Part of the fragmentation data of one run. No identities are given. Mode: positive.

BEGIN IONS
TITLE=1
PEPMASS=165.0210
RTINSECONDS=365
124.957 338
127.054 999
135.026 218
141.068 317
145.069 318
152.062 737
153.069 662
154.078 496
END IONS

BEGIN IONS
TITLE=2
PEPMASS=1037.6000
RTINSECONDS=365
193.048 210
268.179 348
375.311 426
376.315 292
377.318 788
394.323 254
395.327 334
423.077 256
485.277 221
576.154 809
577.152 367
594.160 999
595.167 347
661.216 283
END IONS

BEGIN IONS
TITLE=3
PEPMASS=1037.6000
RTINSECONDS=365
376.315 419
377.318 902
469.301 261
548.150 285
566.160 442
570.161 521
576.146 457
582.197 354
594.160 999
595.164 342
624.438 512
952.460 413
1007.624 316
1021.667 276
END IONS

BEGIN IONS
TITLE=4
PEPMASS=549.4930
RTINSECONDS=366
133.102 42
147.117 40
259.242 290
260.246 80
272.258 192
273.262 40
276.269 999
277.269 303
294.280 225
295.282 70
338.305 44
368.315 73
530.493 200
531.496 94
END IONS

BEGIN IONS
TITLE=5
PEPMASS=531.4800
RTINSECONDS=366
259.242 162
260.245 34
276.269 999
277.272 225
491.312 48
END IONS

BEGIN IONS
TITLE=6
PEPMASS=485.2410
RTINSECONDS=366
148.997 452
337.209 56
337.273 999
338.277 246
359.256 217
377.266 76
401.322 57
409.310 79
443.252 55
445.272 876
445.319 78
446.276 261
447.267 96
447.287 256
END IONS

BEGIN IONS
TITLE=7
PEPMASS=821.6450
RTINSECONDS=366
622.433 999
END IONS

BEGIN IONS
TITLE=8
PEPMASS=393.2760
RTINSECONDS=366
242.167 73
253.161 32
266.167 140
267.173 55
268.179 36
312.245 76
321.221 31
355.223 999
356.229 138
367.086 30
375.299 82
377.288 81
377.321 47
378.287 39
END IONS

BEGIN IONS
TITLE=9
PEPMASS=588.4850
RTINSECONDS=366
180.145 264
209.130 999
210.130 109
213.042 198
255.110 123
303.076 113
315.228 110
473.100 188
485.336 383
500.331 165
549.277 118
557.335 106
571.354 257
572.387 173
END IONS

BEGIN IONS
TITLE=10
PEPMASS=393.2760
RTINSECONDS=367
225.160 38
242.167 55
266.166 58
267.172 87
309.220 27
312.221 28
312.249 36
355.224 999
356.215 52
356.230 98
367.085 37
376.305 35
377.284 49
377.318 52
END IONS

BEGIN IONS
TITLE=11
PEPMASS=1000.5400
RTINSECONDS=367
287.232 35
342.019 33
355.075 60
481.288 85
482.291 44
492.090 47
541.357 32
543.347 36
588.145 90
606.138 273
606.163 999
607.167 300
608.157 38
771.012 28
END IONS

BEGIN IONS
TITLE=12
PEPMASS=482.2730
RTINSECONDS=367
355.225 999
356.228 232
END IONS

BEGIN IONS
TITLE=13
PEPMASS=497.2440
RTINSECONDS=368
207.100 717
236.148 922
315.228 376
439.280 267
455.272 145
456.319 270
459.284 630
459.319 180
465.238 159
465.293 801
466.301 373
467.299 152
480.370 999
481.373 277
END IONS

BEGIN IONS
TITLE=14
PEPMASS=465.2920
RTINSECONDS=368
183.114 80
184.134 436
331.193 113
337.274 107
339.249 999
340.255 234
423.299 75
423.324 104
424.282 185
424.312 78
425.280 93
447.307 79
449.311 154
449.328 72
END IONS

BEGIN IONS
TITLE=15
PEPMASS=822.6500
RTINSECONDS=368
276.283 470
368.309 334
370.240 305
459.309 322
530.485 322
543.416 517
557.486 300
594.479 999
594.969 775
595.484 298
622.432 787
624.438 639
713.231 298
764.589 349
END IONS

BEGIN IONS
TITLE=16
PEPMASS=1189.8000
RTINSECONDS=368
573.280 152
573.304 184
575.301 999
576.306 309
803.416 236
803.450 294
804.428 189
985.568 271
987.544 171
989.557 370
1129.678 322
1130.680 170
1187.676 238
END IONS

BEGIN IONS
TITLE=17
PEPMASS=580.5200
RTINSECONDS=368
264.268 311
282.278 507
298.274 219
300.289 999
301.253 200
318.292 183
348.177 429
422.268 283
477.334 294
478.332 184
539.347 190
540.340 157
562.518 637
563.524 356
END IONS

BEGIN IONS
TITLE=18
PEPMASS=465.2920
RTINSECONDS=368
184.135 799
234.096 459
330.179 430
331.194 667
332.198 399
339.250 632
343.292 452
378.213 638
423.287 647
423.343 426
424.293 618
425.300 717
427.319 999
435.276 468
END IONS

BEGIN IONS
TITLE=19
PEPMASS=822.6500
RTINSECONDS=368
158.057 545
177.062 627
241.187 622
530.491 553
544.395 606
594.968 565
605.421 614
613.692 537
622.448 999
623.436 500
624.410 463
625.418 545
654.700 713
677.193 512
END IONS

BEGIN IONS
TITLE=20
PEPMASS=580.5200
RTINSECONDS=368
264.273 360
282.283 356
298.277 457
300.289 814
318.297 274
348.179 714
408.422 338
422.268 630
474.322 342
477.337 393
539.339 738
541.353 303
544.496 301
562.519 999
END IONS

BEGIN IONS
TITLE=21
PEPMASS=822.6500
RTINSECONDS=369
197.081 393
252.175 272
368.353 281
377.177 289
379.327 271
439.320 420
459.300 291
525.422 274
544.395 333
594.475 999
594.961 257
606.440 285
622.430 337
623.436 308
END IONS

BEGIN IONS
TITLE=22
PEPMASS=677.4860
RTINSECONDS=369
538.120 7
636.186 9
677.480 999
END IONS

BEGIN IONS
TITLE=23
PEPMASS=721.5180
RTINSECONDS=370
606.354 999
END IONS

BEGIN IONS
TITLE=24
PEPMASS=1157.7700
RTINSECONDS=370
276.270 338
481.288 282
548.492 279
548.520 253
549.504 232
566.511 205
575.279 193
575.303 999
588.494 181
589.501 258
590.494 276
989.555 530
990.579 205
1097.668 239
END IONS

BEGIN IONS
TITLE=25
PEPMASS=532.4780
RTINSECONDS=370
259.240 59
260.245 93
262.252 43
276.269 388
277.271 478
278.278 101
490.295 29
491.313 999
492.318 349
493.286 85
493.327 203
494.340 43
495.306 25
513.496 24
END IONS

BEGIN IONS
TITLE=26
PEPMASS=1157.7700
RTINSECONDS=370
276.268 570
459.182 186
548.504 815
549.513 285
566.511 179
575.304 781
589.503 999
590.505 519
698.511 386
803.447 214
953.536 171
989.563 432
989.599 222
990.569 215
END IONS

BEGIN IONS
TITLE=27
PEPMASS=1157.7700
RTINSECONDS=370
276.270 823
548.512 999
575.282 305
588.486 790
589.505 792
589.529 272
590.480 325
590.511 892
595.255 216
803.447 209
989.555 490
990.540 239
1097.672 291
1099.673 229
END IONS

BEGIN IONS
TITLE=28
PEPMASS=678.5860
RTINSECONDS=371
677.481 218
678.483 102
678.583 999
678.665 8
678.803 13
END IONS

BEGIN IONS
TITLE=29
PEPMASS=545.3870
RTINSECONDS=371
108.081 21
194.190 69
259.242 62
276.269 999
294.279 81
340.285 55
507.309 25
530.493 38
END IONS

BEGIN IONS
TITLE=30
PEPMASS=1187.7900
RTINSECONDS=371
573.288 999
574.290 237
575.303 443
637.393 298
801.423 676
802.426 304
803.438 454
985.573 302
987.548 289
989.564 161
1073.582 489
1074.589 261
1127.670 228
1187.796 191
END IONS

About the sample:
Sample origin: Lecanicillium psalliotae
MS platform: Xevo TQ MS
Strain: H35
Medium: brown rice
Title: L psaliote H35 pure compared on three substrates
